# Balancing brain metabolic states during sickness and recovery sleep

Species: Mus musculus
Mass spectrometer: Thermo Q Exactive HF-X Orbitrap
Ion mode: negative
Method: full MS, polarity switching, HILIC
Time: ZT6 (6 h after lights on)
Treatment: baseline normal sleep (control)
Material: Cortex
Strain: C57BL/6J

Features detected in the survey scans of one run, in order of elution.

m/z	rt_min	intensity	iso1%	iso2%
133.0519	4.30	5.3e5	-	-
122.0359	4.30	4.8e5	-	-
105.0458	4.30	3.7e5	-	-
159.0678	4.30	3.6e5	-	-
131.0362	4.30	3.6e5	-	-
175.0625	4.30	3.5e5	-	-
150.0672	4.30	3.4e5	-	-
171.0678	4.30	3.4e5	-	-
118.0410	4.30	3.4e5	-	-
147.0675	4.30	3.3e5	-	-
177.0781	4.30	3.3e5	-	-
130.0409	4.30	3.3e5	-	-
157.0521	4.30	3.3e5	-	-
116.0352	4.30	3.0e5	-	-
162.0673	4.30	2.8e5	-	-
91.0400	4.32	4.1e6	-	-
294.9933	4.32	4.4e5	-	-
112.0516	4.34	1.5e6	4	-
169.0982	4.36	5.4e5	-	-
285.0745	4.39	9.4e5	13	-
315.0851	4.39	8.5e5	-	-
157.1233	4.41	4.4e6	-	-
115.0400	4.41	9.3e5	-	-
174.0407	4.43	9.9e5	-	-
143.1077	4.45	3.3e6	-	-
199.1703	4.45	8.9e5	-	-
169.0982	4.45	7.2e5	-	-
134.0476	4.47	3.7e6	-	-
71.0138	4.47	8.3e5	-	-
85.0295	4.49	1.6e6	-	-
131.0097	4.49	2.9e5	-	-
93.0013	4.51	7.6e5	-	-
72.9931	4.51	4.2e5	-	-
135.0785	4.51	3.5e5	-	-
96.9696	4.53	1.3e6	-	-
335.0792	4.53	4.5e5	-	-
69.0345	4.54	8.1e5	-	-
354.1399	4.54	3.7e5	-	-
238.0436	4.54	3.5e5	-	-
84.0091	4.56	1.2e6	-	-
135.0788	4.56	5.6e5	-	-
383.0994	4.56	2.8e5	-	-
138.0195	4.58	3.5e6	-	-
239.0400	4.58	1.4e6	7	-
278.1292	4.58	9.9e5	13	-
177.0224	4.58	3.7e5	-	-
155.0098	4.58	3.2e5	-	-
88.0485	4.58	3.1e5	-	-
135.0693	4.60	6.3e5	-	-
179.0560	4.60	5.3e5	-	-
157.1233	4.62	4.1e6	-	-
423.1852	4.62	3.5e5	-	-
279.1256	4.64	4.3e6	10	-
115.0400	4.64	1.0e6	-	-
161.0626	4.64	4.9e5	-	-
339.1998	4.64	2.8e5	-	-
129.0921	4.66	2.5e6	-	-
111.0199	4.66	1.5e6	-	-
84.0091	4.66	1.3e6	-	-
126.9871	4.66	1.1e6	-	-
69.0346	4.66	9.4e5	-	-
107.0363	4.66	7.1e5	-	-
253.1293	4.66	5.4e5	-	-
163.0626	4.66	3.4e5	-	-
181.0717	4.66	3.0e5	-	-
121.0294	4.68	4.4e6	-	-
85.0295	4.68	2.0e6	5	3
134.0491	4.68	1.1e6	-	-
93.0013	4.68	7.4e5	-	-
135.0799	4.68	2.8e5	-	-
157.1233	4.69	4.4e6	-	-
93.0345	4.69	3.9e6	-	-
135.0621	4.69	2.8e5	-	-
129.0920	4.71	2.5e6	-	-
171.1390	4.71	1.6e6	-	-
123.0216	4.71	5.4e5	-	-
111.0199	4.75	3.2e6	-	-
79.9574	4.77	4.2e5	-	-
144.0301	4.77	3.1e5	-	-
174.0407	4.79	9.1e5	-	-
96.9774	4.79	3.9e5	-	-
135.0452	4.79	2.7e5	-	-
157.1233	4.81	4.4e6	-	-
135.9450	4.81	9.2e5	-	-
454.1502	4.81	2.8e5	26	-
336.0792	4.83	6.7e5	-	-
111.0199	4.85	4.1e6	4	-
369.0608	4.85	1.8e6	11	-
174.0407	4.85	1.0e6	-	-
110.0247	4.85	3.9e5	-	-
115.0400	4.88	1.0e6	-	-
138.0196	4.90	3.7e6	-	-
129.0920	4.90	2.6e6	-	-
79.9574	4.90	3.7e5	-	-
73.0295	4.94	2.2e6	-	-
93.0013	4.94	7.0e5	-	-
107.0363	4.94	6.7e5	-	-
91.0301	4.94	6.4e5	-	-
132.0566	4.94	5.2e5	-	-
245.0778	4.94	4.1e5	10	-
